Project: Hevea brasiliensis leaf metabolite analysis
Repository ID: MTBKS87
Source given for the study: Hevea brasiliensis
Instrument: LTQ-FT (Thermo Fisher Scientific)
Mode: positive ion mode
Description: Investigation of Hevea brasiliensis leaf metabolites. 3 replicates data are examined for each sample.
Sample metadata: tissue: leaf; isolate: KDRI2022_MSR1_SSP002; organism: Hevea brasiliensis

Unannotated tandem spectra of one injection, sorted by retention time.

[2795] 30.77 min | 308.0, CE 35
above 60% of base peak:
244.0	280.1
25-60%:
202.1	266.1
5-25%:
175.1	208.1	209.2	245.1

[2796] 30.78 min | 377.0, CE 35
above 60% of base peak:
309.0
25-60%:
308.0

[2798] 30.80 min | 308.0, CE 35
above 60% of base peak:
244.0	280.0
25-60%:
202.0	266.0
5-25%:
175.0	208.1	209.1	245.1

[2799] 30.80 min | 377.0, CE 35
above 60% of base peak:
309.0
25-60%:
308.0

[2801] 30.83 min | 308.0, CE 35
above 60% of base peak:
244.1	280.0
25-60%:
202.0	265.9
5-25%:
175.1	208.1	209.1	245.1

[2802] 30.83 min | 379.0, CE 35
above 60% of base peak:
311.0
25-60%:
310.0

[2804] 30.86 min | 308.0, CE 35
above 60% of base peak:
244.0	280.1
25-60%:
202.1	266.0
5-25%:
175.0	208.0	209.1	245.1

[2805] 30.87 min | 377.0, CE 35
above 60% of base peak:
309.0
25-60%:
308.0

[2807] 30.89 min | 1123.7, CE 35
above 60% of base peak:
1065.6
5-25%:
994.6	1105.7
below 5%:
1037.6

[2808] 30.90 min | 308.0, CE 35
above 60% of base peak:
244.1	280.1
25-60%:
202.0	266.0
5-25%:
175.1	208.1	209.1	245.1

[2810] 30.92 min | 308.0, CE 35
above 60% of base peak:
244.0	280.0
25-60%:
202.0	265.9
5-25%:
175.0	208.1	209.2	245.1

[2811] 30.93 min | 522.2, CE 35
above 60% of base peak:
166.1	360.1
25-60%:
342.2	454.8	492.1	504.2	514.0
5-25%:
270.5	280.3	331.4	333.7	352.2	368.0	378.3	386.8	388.3	403.9	433.2	435.4	441.1	447.1	475.3	476.0	478.3	480.2	505.5	506.5	513.0

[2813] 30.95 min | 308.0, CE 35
above 60% of base peak:
244.0	280.0
25-60%:
202.0	266.0
5-25%:
174.9	208.1	209.1	245.1

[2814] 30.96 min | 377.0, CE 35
above 60% of base peak:
309.0
25-60%:
308.1

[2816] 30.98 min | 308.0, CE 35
above 60% of base peak:
244.1	280.0
25-60%:
202.0	266.0
5-25%:
175.0	208.1	209.1	245.1

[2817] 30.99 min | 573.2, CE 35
above 60% of base peak:
411.2
5-25%:
309.1	381.2	393.2	542.4	543.2

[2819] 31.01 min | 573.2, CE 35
above 60% of base peak:
411.1
5-25%:
309.1	381.1	393.2	543.2
below 5%:
542.4

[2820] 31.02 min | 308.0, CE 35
above 60% of base peak:
244.0	280.0
25-60%:
202.0	265.9
5-25%:
175.1	208.1	209.1	245.1

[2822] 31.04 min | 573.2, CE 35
above 60% of base peak:
411.1
25-60%:
543.2
5-25%:
309.1	381.1	393.3
below 5%:
542.2

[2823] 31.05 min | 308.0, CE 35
above 60% of base peak:
244.1	280.0
25-60%:
202.0	266.0
5-25%:
175.0	208.0	209.1	245.1

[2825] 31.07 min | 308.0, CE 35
above 60% of base peak:
244.1	280.0
25-60%:
202.0	266.0
5-25%:
175.1	208.1	209.1	245.1
below 5%:
180.2

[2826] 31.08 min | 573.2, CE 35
above 60% of base peak:
411.2
25-60%:
543.2
5-25%:
309.1	381.1	393.1
below 5%:
542.2

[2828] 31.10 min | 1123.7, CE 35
above 60% of base peak:
1065.6
5-25%:
994.6	1105.7
below 5%:
1037.6

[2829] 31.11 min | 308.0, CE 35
above 60% of base peak:
244.1	280.0
25-60%:
202.0	265.9
5-25%:
175.0	208.1	209.1	245.1

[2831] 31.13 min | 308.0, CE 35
above 60% of base peak:
244.0	280.0
25-60%:
202.0	266.0
5-25%:
175.0	208.1	209.0	245.1

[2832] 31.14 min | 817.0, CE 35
above 60% of base peak:
439.9
25-60%:
438.0	442.0
5-25%:
242.1	344.0	346.0	348.1	439.0	440.9	457.1	457.8	533.8	536.0	619.1
below 5%:
244.0	458.9	459.6

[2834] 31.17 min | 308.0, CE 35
above 60% of base peak:
244.1	280.0
25-60%:
202.0	266.0
5-25%:
175.0	208.1	209.2	245.1

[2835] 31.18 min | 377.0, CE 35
above 60% of base peak:
309.0
25-60%:
308.0

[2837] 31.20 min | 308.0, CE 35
above 60% of base peak:
244.1	280.0
25-60%:
202.0	266.0
5-25%:
175.1	208.1	209.1	245.1

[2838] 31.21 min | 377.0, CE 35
above 60% of base peak:
309.0
25-60%:
308.0

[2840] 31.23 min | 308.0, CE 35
above 60% of base peak:
244.1	280.0
25-60%:
202.0	265.9
5-25%:
175.0	208.1	209.2	245.1

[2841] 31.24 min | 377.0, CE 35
above 60% of base peak:
309.0
25-60%:
308.1

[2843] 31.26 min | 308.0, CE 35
above 60% of base peak:
244.1	280.0
25-60%:
202.0	266.0
5-25%:
175.1	208.1	209.1	245.1

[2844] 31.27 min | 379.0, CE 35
above 60% of base peak:
311.0
25-60%:
310.0

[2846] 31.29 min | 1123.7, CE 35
above 60% of base peak:
1065.6
25-60%:
1105.7
5-25%:
994.6
below 5%:
1037.7

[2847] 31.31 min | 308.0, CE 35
above 60% of base peak:
244.1	280.0
25-60%:
202.0	265.9
5-25%:
175.0	208.1	209.2	245.1

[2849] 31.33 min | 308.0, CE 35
above 60% of base peak:
244.1	280.1
25-60%:
202.0	266.0
5-25%:
175.1	208.1	209.2	245.1

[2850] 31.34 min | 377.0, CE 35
above 60% of base peak:
309.0
25-60%:
308.0

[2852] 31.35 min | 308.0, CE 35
above 60% of base peak:
244.1	280.0
25-60%:
202.0	265.9
5-25%:
175.1	208.1	209.1	245.1

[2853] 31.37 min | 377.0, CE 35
above 60% of base peak:
309.0
25-60%:
308.0

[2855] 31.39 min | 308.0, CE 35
above 60% of base peak:
244.1	280.0
25-60%:
202.0	266.0
5-25%:
175.0	208.1	209.1	245.1

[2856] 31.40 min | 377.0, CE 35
above 60% of base peak:
309.0
25-60%:
308.1

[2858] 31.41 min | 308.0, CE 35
above 60% of base peak:
244.1	280.0
25-60%:
202.0	266.0
5-25%:
175.0	208.1	209.2	245.1

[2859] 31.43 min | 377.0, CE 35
above 60% of base peak:
309.0
25-60%:
308.0

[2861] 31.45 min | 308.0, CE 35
above 60% of base peak:
244.1	280.0
25-60%:
202.0	265.9
5-25%:
175.1	208.1	209.2	245.1

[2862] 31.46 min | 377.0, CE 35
above 60% of base peak:
309.0
25-60%:
308.0

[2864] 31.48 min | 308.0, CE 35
above 60% of base peak:
244.1	280.1
25-60%:
202.0	266.0
5-25%:
175.0	208.1	209.1	245.1

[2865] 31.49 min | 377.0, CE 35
above 60% of base peak:
309.0
25-60%:
308.0

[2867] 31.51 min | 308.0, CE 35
above 60% of base peak:
244.1	280.0
25-60%:
202.1	266.0
5-25%:
175.0	208.1	209.1	245.1

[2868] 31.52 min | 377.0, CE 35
above 60% of base peak:
309.0
25-60%:
308.0

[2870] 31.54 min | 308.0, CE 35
above 60% of base peak:
244.0	280.0
25-60%:
202.0	265.9
5-25%:
175.0	208.1	209.2	245.0
